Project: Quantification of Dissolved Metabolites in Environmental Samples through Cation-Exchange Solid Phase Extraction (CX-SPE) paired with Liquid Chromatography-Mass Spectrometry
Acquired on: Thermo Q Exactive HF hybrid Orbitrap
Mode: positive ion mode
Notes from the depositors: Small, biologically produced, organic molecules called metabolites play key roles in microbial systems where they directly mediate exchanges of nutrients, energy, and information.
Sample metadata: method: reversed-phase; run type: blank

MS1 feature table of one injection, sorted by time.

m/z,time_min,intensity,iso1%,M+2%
126.998,1.26,6.0e4,-,-
203.976,1.26,5.3e4,-,-
175.018,1.26,7.2e4,-,-
215.050,1.26,5.0e4,-,-
324.924,1.27,6.4e4,-,-
208.985,1.27,6.0e4,-,-
151.938,1.27,5.1e4,-,-
183.989,1.27,6.9e4,-,-
119.049,1.27,6.5e4,-,-
233.060,1.27,5.9e4,-,-
216.045,1.27,4.9e4,-,-
325.595,1.28,1.0e5,-,-
146.980,1.28,8.5e4,-,-
318.917,1.28,5.7e4,-,-
139.963,1.28,5.2e4,-,-
298.971,1.28,8.1e4,-,-
130.087,1.28,6.9e4,-,-
282.092,1.28,6.9e4,-,-
190.945,1.28,6.0e4,-,-
235.076,1.28,5.8e4,-,-
141.055,1.28,5.5e4,-,-
107.050,1.29,2.8e5,-,-
155.107,1.29,1.4e5,-,-
310.087,1.29,7.6e4,-,-
123.023,1.29,7.4e4,-,-
177.552,1.29,6.0e4,-,-
121.101,1.29,6.0e4,-,-
131.082,1.29,5.6e4,-,-
259.076,1.30,8.0e4,-,-
208.506,1.30,7.4e4,-,-
195.115,1.30,6.7e4,-,-
216.100,1.30,6.4e4,-,-
349.073,1.30,4.9e4,-,-
354.034,1.30,4.8e4,-,-
125.096,1.30,3.9e5,-,-
231.081,1.30,1.9e5,-,-
206.175,1.30,1.0e5,-,-
349.944,1.30,7.8e4,-,-
245.070,1.30,7.5e4,-,-
98.061,1.30,7.2e4,-,-
203.086,1.30,6.1e4,-,-
155.993,1.30,5.9e4,-,-
119.086,1.30,5.8e4,-,-
259.033,1.30,5.6e4,-,-
138.995,1.30,5.4e4,-,-
107.086,1.31,1.5e5,-,-
149.081,1.31,6.2e4,-,-
171.063,1.31,5.1e4,-,-
204.951,1.31,4.8e4,-,-
297.012,1.31,4.8e4,-,-
99.045,1.31,2.5e5,-,-
172.978,1.31,7.1e4,-,-
151.097,1.31,7.1e4,-,-
139.052,1.32,2.8e5,-,-
263.107,1.32,1.6e5,-,-
152.017,1.32,1.1e5,-,-
177.112,1.32,9.5e4,-,-
186.034,1.32,6.4e4,-,-
185.154,1.32,6.1e4,-,-
107.071,1.32,5.8e4,-,-
185.117,1.32,5.6e4,-,-
225.110,1.32,4.8e4,-,-
277.105,1.32,1.8e5,-,-
323.102,1.32,1.6e5,-,-
209.138,1.32,1.3e5,-,-
133.086,1.32,1.2e5,-,-
167.982,1.32,6.9e4,-,-
317.923,1.32,6.5e4,-,-
149.003,1.32,4.8e4,-,-
231.121,1.33,1.6e5,-,-
250.144,1.33,1.4e5,-,-
235.118,1.33,1.3e5,-,-
201.110,1.33,1.2e5,-,-
111.541,1.33,4.8e4,-,-
240.045,1.34,1.6e5,-,-
316.197,1.34,1.4e5,-,-
159.011,1.34,9.6e4,-,-
196.133,1.34,9.1e4,-,-
160.987,1.34,6.0e4,-,-
111.045,1.34,3.4e5,-,-
165.985,1.34,1.6e5,-,-
277.087,1.34,1.1e5,-,-
134.097,1.34,9.3e4,-,-
212.050,1.34,7.0e4,-,-
251.915,1.34,4.8e4,-,-
222.538,1.35,1.1e5,-,-
404.027,1.35,5.1e4,-,-
303.142,1.35,8.4e4,-,-
173.039,1.35,8.1e4,-,-
115.039,1.35,7.0e4,-,-
163.018,1.35,5.8e4,-,-
268.967,1.35,5.4e4,-,-
136.112,1.36,1.1e5,-,-
146.041,1.36,5.7e4,-,-
344.228,1.36,5.3e4,-,-
307.019,1.36,4.8e4,-,-
141.055,1.36,1.1e5,-,-
207.065,1.36,8.8e4,-,-
163.075,1.36,5.1e4,-,-
115.076,1.37,3.0e5,-,-
242.061,1.37,1.5e5,-,-
210.044,1.37,1.3e5,-,-
330.023,1.37,1.1e5,-,-
116.017,1.37,1.1e5,-,-
193.045,1.37,8.8e4,-,-
353.039,1.37,6.3e4,-,-
515.893,1.37,5.8e4,-,-
354.033,1.37,5.4e4,-,-
184.043,1.37,5.1e4,-,-
219.045,1.37,3.1e5,-,-
312.012,1.37,1.8e5,-,-
150.085,1.37,1.2e5,-,-
126.039,1.37,9.5e4,-,-
125.071,1.37,8.5e4,-,-
149.060,1.37,6.2e4,-,-
142.098,1.37,5.4e4,-,-
213.278,1.37,5.4e4,-,-
226.921,1.37,5.2e4,-,-
252.960,1.37,5.1e4,-,-
98.985,1.37,5.1e4,-,-
155.993,1.37,4.8e4,-,-
122.060,1.38,2.4e5,-,-
252.046,1.38,5.1e4,-,-
214.029,1.38,5.0e4,-,-
127.076,1.38,2.0e5,-,-
334.961,1.38,9.8e4,-,-
180.138,1.38,6.7e4,-,-
155.993,1.39,5.7e4,-,-
214.906,1.39,5.6e4,-,-
125.082,1.39,5.3e4,-,-
146.032,1.39,4.7e4,-,-
191.050,1.39,1.2e5,-,-
143.070,1.39,1.1e5,-,-
204.009,1.39,6.5e4,-,-
214.254,1.39,6.0e4,-,-
158.107,1.39,5.2e4,-,-
113.060,1.40,3.2e5,-,-
213.925,1.40,7.7e4,-,-
127.039,1.41,9.2e4,-,-
151.076,1.41,6.8e4,-,-
261.144,1.41,5.0e4,-,-
179.013,1.41,4.7e4,-,-
110.522,1.41,1.2e5,-,-
129.055,1.41,5.4e4,-,-
200.147,1.41,5.2e4,-,-
392.288,1.41,4.9e4,-,-
239.176,1.42,2.2e5,-,-
165.985,1.42,1.1e5,-,-
159.065,1.42,9.3e4,-,-
229.029,1.42,6.7e4,-,-
247.040,1.42,1.2e5,-,-
176.092,1.42,9.4e4,-,-
356.281,1.42,6.4e4,-,-
346.912,1.42,4.9e4,-,-
217.029,1.43,1.6e5,-,-
235.040,1.43,7.0e4,-,-
232.155,1.43,6.0e4,-,-
258.056,1.43,5.5e4,-,-
102.055,1.43,4.8e4,-,-
222.537,1.43,1.1e5,-,-
109.065,1.43,8.8e4,-,-
207.045,1.43,6.3e4,-,-
167.999,1.43,5.7e4,-,-
195.088,1.43,5.0e4,-,-
180.102,1.45,7.3e4,-,-
124.048,1.45,6.2e4,-,-
140.144,1.45,2.6e5,-,-
99.014,1.45,6.6e4,-,-
180.951,1.45,6.2e4,-,-
184.097,1.46,7.9e4,-,-
358.937,1.46,5.2e4,-,-
190.945,1.46,4.8e4,-,-
204.967,1.46,5.2e4,-,-
290.964,1.47,5.9e4,-,-
170.097,1.47,5.5e4,-,-
183.988,1.47,5.5e4,-,-
231.063,1.47,5.1e4,-,-
505.886,1.48,5.9e4,-,-
155.070,1.48,1.8e5,-,-
323.927,1.48,6.7e4,-,-
528.889,1.48,6.5e4,-,-
203.976,1.48,5.5e4,-,-
186.185,1.48,5.4e4,-,-
263.071,1.49,8.1e4,-,-
375.935,1.49,5.4e4,-,-
165.985,1.49,1.0e5,-,-
120.033,1.49,8.0e4,-,-
191.023,1.49,6.1e4,-,-
134.097,1.49,5.5e4,-,-
309.949,1.49,5.4e4,-,-
126.998,1.49,5.4e4,-,-
250.144,1.50,2.0e5,-,-
181.084,1.50,6.1e4,-,-
148.034,1.50,5.7e4,-,-
98.985,1.50,4.9e4,-,-
204.967,1.50,4.7e4,-,-
236.128,1.51,8.4e4,-,-
121.065,1.51,5.1e4,-,-
231.121,1.51,2.9e5,-,-
222.538,1.51,1.2e5,-,-
182.948,1.51,5.6e4,-,-
209.139,1.52,3.1e5,-,-
254.196,1.52,1.5e5,-,-
226.165,1.52,1.0e5,-,-
153.055,1.52,8.0e4,-,-
195.123,1.52,7.9e4,-,-
189.060,1.52,7.1e4,-,-
223.118,1.52,6.9e4,-,-
349.944,1.52,6.8e4,-,-
290.964,1.52,5.8e4,-,-
277.098,1.52,5.6e4,-,-
178.971,1.52,4.8e4,-,-
216.094,1.52,1.9e5,-,-
240.144,1.52,8.7e4,-,-
208.506,1.52,7.4e4,-,-
232.155,1.52,6.9e4,-,-
156.041,1.52,5.4e4,-,-
193.029,1.52,5.3e4,-,-
354.034,1.52,5.2e4,-,-
193.978,1.52,5.0e4,-,-
213.278,1.52,4.9e4,-,-
245.100,1.53,1.4e5,-,-
272.944,1.53,9.6e4,-,-
201.110,1.53,9.3e4,-,-
252.160,1.53,8.2e4,-,-
224.186,1.53,6.1e4,-,-
196.155,1.53,5.3e4,-,-
262.135,1.53,5.1e4,-,-
167.999,1.53,5.0e4,-,-
97.969,1.53,4.9e4,-,-
179.128,1.54,1.2e5,-,-
99.014,1.54,6.3e4,-,-
268.176,1.54,6.3e4,-,-
209.982,1.54,5.5e4,-,-
155.154,1.54,4.9e4,-,-
334.909,1.54,8.1e4,-,-
172.978,1.54,6.3e4,-,-
206.154,1.55,5.1e4,-,-
323.927,1.55,4.9e4,-,-
217.029,1.55,4.7e4,-,-
147.102,1.55,4.8e4,-,-
165.985,1.56,1.1e5,-,-
155.993,1.56,5.8e4,-,-
97.029,1.56,5.2e4,-,-
181.084,1.56,7.0e4,-,-
119.090,1.56,5.2e4,-,-
171.099,1.57,3.6e5,-,-
149.117,1.57,2.2e5,-,-
194.175,1.57,1.8e5,-,-
229.065,1.57,1.3e5,-,-
219.081,1.57,6.0e4,-,-
183.988,1.57,6.5e4,-,-
275.071,1.57,6.3e4,-,-
131.107,1.57,5.0e4,-,-
180.045,1.57,5.0e4,-,-
157.123,1.57,5.0e4,-,-
101.072,1.57,4.9e4,-,-
178.991,1.58,5.6e4,-,-
183.102,1.58,5.6e4,-,-
165.985,1.59,1.2e5,-,-
151.097,1.59,6.1e4,-,-
199.001,1.59,5.9e4,-,-
248.186,1.59,5.7e4,-,-
252.060,1.59,5.3e4,-,-
111.056,1.59,4.9e4,-,-
254.160,1.59,7.9e4,-,-
182.154,1.59,7.6e4,-,-
334.961,1.59,5.8e4,-,-
350.277,1.59,5.6e4,-,-
282.191,1.59,4.8e4,-,-
259.116,1.60,7.9e4,-,-
123.056,1.60,5.0e4,-,-
185.117,1.60,5.6e4,-,-
297.012,1.60,4.8e4,-,-
102.533,1.61,6.7e4,-,-
155.993,1.61,5.3e4,-,-
196.170,1.63,1.6e5,-,-
99.014,1.63,6.3e4,-,-
367.128,1.63,6.9e4,-,-
355.947,1.63,5.4e4,-,-
167.999,1.63,4.8e4,-,-
98.985,1.63,4.7e4,-,-
161.065,1.64,2.1e5,-,-
110.522,1.64,9.0e4,-,-
203.976,1.64,5.7e4,-,-
213.925,1.64,7.0e4,-,-
157.898,1.64,5.7e4,-,-
535.405,1.64,5.6e4,-,-
119.955,1.64,4.8e4,-,-
321.131,1.65,1.2e5,-,-
253.165,1.65,1.1e5,-,-
151.938,1.65,5.4e4,-,-
107.071,1.65,5.0e4,-,-
222.538,1.66,1.1e5,-,-
275.147,1.66,9.5e4,-,-
298.223,1.66,5.3e4,-,-
113.024,1.66,6.8e4,-,-
127.039,1.67,1.3e5,-,-
360.223,1.67,5.5e4,-,-
173.071,1.67,5.2e4,-,-
238.165,1.67,9.7e4,-,-
97.515,1.67,6.8e4,-,-
193.143,1.68,1.1e5,-,-
193.107,1.68,7.7e4,-,-
233.024,1.68,5.8e4,-,-
188.564,1.68,1.8e5,-,-
302.196,1.68,8.6e4,-,-
232.155,1.68,5.7e4,-,-
208.575,1.68,5.5e4,-,-
210.134,1.68,5.2e4,-,-
148.034,1.68,4.9e4,-,-
213.110,1.69,1.2e5,-,-
236.186,1.69,6.0e4,-,-
200.147,1.69,4.8e4,-,-
191.128,1.70,6.2e4,-,-
231.995,1.70,4.9e4,-,-
111.045,1.71,1.3e5,-,-
152.017,1.71,1.0e5,-,-
119.086,1.71,6.8e4,-,-
214.906,1.71,6.8e4,-,-
213.278,1.71,6.6e4,-,-
110.522,1.71,1.2e5,-,-
161.081,1.71,9.5e4,-,-
169.122,1.71,6.6e4,-,-
308.171,1.71,6.5e4,-,-
126.092,1.71,6.1e4,-,-
177.552,1.71,6.0e4,-,-
216.129,1.71,5.4e4,-,-
165.985,1.72,1.1e5,-,-
207.998,1.72,5.8e4,-,-
222.540,1.72,9.9e4,-,-
99.014,1.72,9.5e4,-,-
203.092,1.72,7.0e4,-,-
208.985,1.72,4.9e4,-,-
236.950,1.73,5.3e4,-,-
123.117,1.74,5.8e4,-,-
297.012,1.74,4.8e4,-,-
110.522,1.74,9.0e4,-,-
111.541,1.74,6.5e4,-,-
329.930,1.74,6.3e4,-,-
384.936,1.74,5.7e4,-,-
151.112,1.74,5.7e4,-,-
245.136,1.75,1.2e5,-,-
223.154,1.75,6.5e4,-,-
183.988,1.75,6.5e4,-,-
114.074,1.75,1.2e5,-,-
263.107,1.75,5.5e4,-,-
115.076,1.76,3.4e5,-,-
165.985,1.76,1.1e5,-,-
141.102,1.76,1.3e5,-,-
210.170,1.76,9.2e4,-,-
328.161,1.76,7.7e4,-,-
99.014,1.76,7.0e4,-,-
341.937,1.76,5.3e4,-,-
277.096,1.77,1.0e5,-,-
102.533,1.77,5.7e4,-,-
252.046,1.77,5.3e4,-,-
195.088,1.77,4.7e4,-,-
139.988,1.77,1.2e5,-,-
110.522,1.77,7.2e4,-,-
244.949,1.77,5.7e4,-,-
126.998,1.77,5.0e4,-,-
113.060,1.79,2.4e5,-,-
309.949,1.79,5.6e4,-,-
279.087,1.79,1.1e5,-,-
99.014,1.79,6.8e4,-,-
144.081,1.81,1.5e5,-,-
375.935,1.81,5.6e4,-,-
137.096,1.81,4.7e4,-,-
110.522,1.82,1.2e5,-,-
252.144,1.82,6.0e4,-,-
171.976,1.82,4.9e4,-,-
248.051,1.82,7.3e4,-,-
217.065,1.82,6.1e4,-,-
257.100,1.83,1.1e5,-,-
148.112,1.83,7.0e4,-,-
262.050,1.83,5.0e4,-,-
242.967,1.83,4.9e4,-,-
505.887,1.83,4.8e4,-,-
151.076,1.83,1.5e5,-,-
151.073,1.83,1.2e5,-,-
245.060,1.83,8.1e4,-,-
232.155,1.83,5.7e4,-,-
125.050,1.83,5.6e4,-,-
355.947,1.83,4.8e4,-,-
169.086,1.84,1.3e5,-,-
165.985,1.84,9.6e4,-,-
99.014,1.84,6.5e4,-,-
183.988,1.84,6.1e4,-,-
173.081,1.84,5.8e4,-,-
105.070,1.84,4.8e4,-,-
101.071,1.85,5.1e4,-,-
147.044,1.85,5.0e4,-,-
261.055,1.85,1.1e5,-,-
243.121,1.85,8.7e4,-,-
110.522,1.86,9.1e4,-,-
183.102,1.86,1.6e5,-,-
149.035,1.86,8.9e4,-,-
165.091,1.86,7.3e4,-,-
238.165,1.86,6.4e4,-,-
